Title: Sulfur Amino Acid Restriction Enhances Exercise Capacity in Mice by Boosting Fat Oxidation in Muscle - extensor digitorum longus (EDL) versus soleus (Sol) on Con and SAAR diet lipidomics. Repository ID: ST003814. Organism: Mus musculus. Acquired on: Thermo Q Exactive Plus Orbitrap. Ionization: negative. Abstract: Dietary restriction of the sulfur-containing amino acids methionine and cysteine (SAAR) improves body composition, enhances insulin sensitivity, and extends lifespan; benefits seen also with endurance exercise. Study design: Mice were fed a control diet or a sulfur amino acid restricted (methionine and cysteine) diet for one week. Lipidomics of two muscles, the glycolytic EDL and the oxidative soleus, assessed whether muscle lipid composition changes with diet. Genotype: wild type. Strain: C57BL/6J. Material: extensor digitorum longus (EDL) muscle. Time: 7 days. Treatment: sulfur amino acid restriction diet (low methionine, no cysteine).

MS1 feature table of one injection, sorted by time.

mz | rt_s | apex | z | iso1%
341.161 | 386 | 4.7e5 | - | -
387.203 | 386 | 4.6e5 | - | -
801.413 | 386 | 3.8e5 | - | -
506.013 | 386 | 3.2e5 | - | -
640.284 | 386 | 3.1e5 | - | -
761.336 | 386 | 3.0e5 | - | -
361.142 | 386 | 3.0e5 | - | -
496.204 | 386 | 2.6e5 | - | -
327.145 | 386 | 2.4e5 | - | -
615.282 | 387 | 1.1e6 | - | -
313.202 | 387 | 1.1e6 | - | -
227.129 | 387 | 9.9e5 | - | -
301.202 | 387 | 8.7e5 | - | -
315.182 | 387 | 7.1e5 | - | -
315.218 | 387 | 6.5e5 | - | -
221.082 | 387 | 5.3e5 | - | -
603.279 | 387 | 3.8e5 | - | -
377.219 | 387 | 3.8e5 | - | -
387.239 | 387 | 3.3e5 | - | -
415.271 | 387 | 2.9e5 | - | -
683.349 | 387 | 2.7e5 | - | -
741.354 | 387 | 2.7e5 | - | -
716.336 | 387 | 2.7e5 | - | -
223.028 | 389 | 1.1e6 | - | -
535.342 | 389 | 7.7e5 | - | -
359.172 | 389 | 7.1e5 | - | -
337.239 | 389 | 5.7e5 | - | -
329.233 | 389 | 4.8e5 | - | -
685.328 | 389 | 4.7e5 | - | -
349.129 | 389 | 3.7e5 | - | -
471.182 | 389 | 2.8e5 | - | -
397.187 | 389 | 2.7e5 | - | -
471.200 | 390 | 1.1e6 | - | -
311.150 | 390 | 1.1e6 | - | -
269.140 | 390 | 9.7e5 | - | -
491.214 | 390 | 7.0e5 | - | -
585.311 | 390 | 6.5e5 | - | -
667.318 | 390 | 5.6e5 | - | -
951.464 | 390 | 4.8e5 | - | -
498.220 | 390 | 3.5e5 | - | -
331.155 | 390 | 2.7e5 | - | -
409.164 | 392 | 1.0e6 | - | -
611.292 | 392 | 1.0e6 | - | -
839.367 | 392 | 9.3e5 | - | -
285.171 | 392 | 9.1e5 | - | -
267.160 | 392 | 8.4e5 | - | -
421.226 | 392 | 8.2e5 | - | -
257.140 | 392 | 5.7e5 | - | -
529.242 | 392 | 5.6e5 | - | -
475.983 | 392 | 5.3e5 | - | -
227.202 | 392 | 5.1e5 | - | -
673.323 | 392 | 5.0e5 | - | -
286.145 | 392 | 5.0e5 | - | -
647.269 | 392 | 4.9e5 | - | -
435.260 | 392 | 4.6e5 | - | -
643.274 | 392 | 4.1e5 | - | -
361.223 | 392 | 2.8e5 | - | -
339.200 | 393 | 9.9e5 | - | -
573.233 | 393 | 9.6e5 | - | -
467.205 | 393 | 8.5e5 | - | -
711.381 | 393 | 7.7e5 | - | -
429.213 | 393 | 6.5e5 | - | -
581.318 | 393 | 6.1e5 | - | -
745.342 | 393 | 5.1e5 | - | -
578.290 | 393 | 5.1e5 | - | -
359.208 | 393 | 4.8e5 | - | -
431.193 | 393 | 4.6e5 | - | -
785.418 | 393 | 4.2e5 | - | -
417.250 | 393 | 4.1e5 | - | -
541.242 | 394 | 1.2e6 | - | -
221.155 | 394 | 1.1e6 | - | -
783.402 | 394 | 1.0e6 | - | -
283.155 | 394 | 1.0e6 | - | -
718.314 | 394 | 6.9e5 | - | -
433.246 | 394 | 5.7e5 | - | -
625.341 | 394 | 5.3e5 | - | -
345.228 | 394 | 4.7e5 | - | -
841.443 | 394 | 4.5e5 | - | -
281.139 | 394 | 4.4e5 | - | -
455.206 | 394 | 3.9e5 | - | -
487.255 | 396 | 1.1e6 | - | -
275.165 | 396 | 1.0e6 | - | -
593.282 | 396 | 1.0e6 | - | -
551.306 | 396 | 9.8e5 | - | -
613.264 | 396 | 9.8e5 | - | -
767.407 | 396 | 8.4e5 | - | -
397.223 | 396 | 7.9e5 | - | -
413.218 | 396 | 7.8e5 | - | -
593.318 | 396 | 7.8e5 | - | -
351.182 | 396 | 7.6e5 | - | -
823.370 | 396 | 6.8e5 | - | -
621.349 | 396 | 6.7e5 | - | -
599.286 | 396 | 6.5e5 | - | -
737.322 | 396 | 6.0e5 | - | -
479.251 | 396 | 5.8e5 | - | -
469.244 | 396 | 5.1e5 | - | -
935.469 | 396 | 5.1e5 | - | -
569.317 | 396 | 5.1e5 | - | -
485.239 | 396 | 5.0e5 | - | -
859.416 | 396 | 5.0e5 | - | -
237.113 | 396 | 4.2e5 | - | -
343.176 | 396 | 4.0e5 | - | -
477.271 | 397 | 1.1e6 | - | -
295.192 | 397 | 1.0e6 | - | -
341.197 | 397 | 9.7e5 | - | -
991.496 | 397 | 8.7e5 | - | -
671.307 | 397 | 8.0e5 | - | -
547.310 | 397 | 7.5e5 | - | -
323.150 | 397 | 7.4e5 | - | -
597.313 | 397 | 7.3e5 | - | -
663.285 | 397 | 6.4e5 | - | -
727.334 | 397 | 6.1e5 | - | -
385.223 | 397 | 6.0e5 | - | -
379.176 | 397 | 5.9e5 | - | -
535.241 | 397 | 5.9e5 | - | -
399.203 | 397 | 5.8e5 | - | -
475.219 | 397 | 5.6e5 | - | -
327.181 | 397 | 5.5e5 | - | -
415.198 | 397 | 5.1e5 | - | -
795.438 | 397 | 5.1e5 | - | -
429.250 | 397 | 5.1e5 | - | -
355.177 | 397 | 4.9e5 | - | -
241.108 | 397 | 3.8e5 | - | -
339.218 | 398 | 1.1e6 | - | -
785.380 | 398 | 9.5e5 | - | -
495.282 | 398 | 8.4e5 | - | -
365.197 | 398 | 8.0e5 | - | -
633.312 | 398 | 7.7e5 | - | -
441.250 | 398 | 7.3e5 | - | -
443.265 | 398 | 7.1e5 | - | -
559.275 | 398 | 7.0e5 | - | -
665.374 | 398 | 6.9e5 | - | -
653.298 | 398 | 6.6e5 | - | -
383.172 | 398 | 6.1e5 | - | -
723.344 | 398 | 5.6e5 | - | -
781.386 | 398 | 5.3e5 | - | -
371.208 | 398 | 5.3e5 | - | -
569.239 | 398 | 5.0e5 | - | -
471.224 | 398 | 5.0e5 | - | -
839.428 | 398 | 4.9e5 | - | -
565.321 | 398 | 4.3e5 | - | -
597.270 | 400 | 1.2e6 | - | -
425.159 | 400 | 1.0e6 | - | -
751.376 | 400 | 9.4e5 | 1 | 44
457.245 | 400 | 9.3e5 | - | -
693.334 | 400 | 9.3e5 | - | -
415.234 | 400 | 8.9e5 | - | -
505.230 | 400 | 8.7e5 | - | -
419.230 | 400 | 8.6e5 | - | -
399.239 | 400 | 8.5e5 | - | -
691.355 | 400 | 8.0e5 | - | -
473.276 | 400 | 7.6e5 | - | -
401.218 | 400 | 7.4e5 | - | -
975.502 | 400 | 7.2e5 | - | -
457.281 | 400 | 7.1e5 | - | -
702.319 | 400 | 7.0e5 | - | -
443.229 | 400 | 6.8e5 | - | -
765.392 | 400 | 6.5e5 | - | -
668.086 | 400 | 6.3e5 | - | -
617.316 | 400 | 6.3e5 | - | -
455.229 | 400 | 6.1e5 | - | -
531.242 | 400 | 5.7e5 | - | -
603.337 | 400 | 5.4e5 | - | -
717.349 | 400 | 5.4e5 | - | -
669.290 | 400 | 5.3e5 | - | -
595.254 | 400 | 5.1e5 | - | -
501.234 | 400 | 4.8e5 | - | -
491.287 | 400 | 4.7e5 | - | -
709.327 | 400 | 4.7e5 | - | -
395.208 | 400 | 4.7e5 | - | -
425.219 | 400 | 4.6e5 | - | -
309.135 | 400 | 4.6e5 | - | -
333.171 | 400 | 4.5e5 | - | -
619.296 | 401 | 1.2e6 | - | -
459.261 | 401 | 1.2e6 | - | -
619.333 | 401 | 1.1e6 | - | -
545.296 | 401 | 1.1e6 | - | -
747.320 | 401 | 1.1e6 | - | -
603.301 | 401 | 1.0e6 | - | -
609.312 | 401 | 1.0e6 | - | -
357.192 | 401 | 9.7e5 | - | -
733.344 | 401 | 9.6e5 | - | -
545.259 | 401 | 9.6e5 | - | -
445.245 | 401 | 9.3e5 | - | -
265.181 | 401 | 9.3e5 | - | -
471.260 | 401 | 8.8e5 | - | -
529.264 | 401 | 8.6e5 | - | -
355.213 | 401 | 8.5e5 | - | -
517.302 | 401 | 8.1e5 | - | -
879.397 | 401 | 7.7e5 | - | -
421.245 | 401 | 7.6e5 | - | -
707.350 | 401 | 7.4e5 | - | -
363.182 | 401 | 7.1e5 | - | -
601.320 | 401 | 7.0e5 | - | -
573.291 | 401 | 6.8e5 | - | -
455.265 | 401 | 6.6e5 | - | -
561.255 | 401 | 6.6e5 | - | -
459.224 | 401 | 6.6e5 | - | -
575.271 | 401 | 6.4e5 | - | -
767.370 | 401 | 6.1e5 | - | -
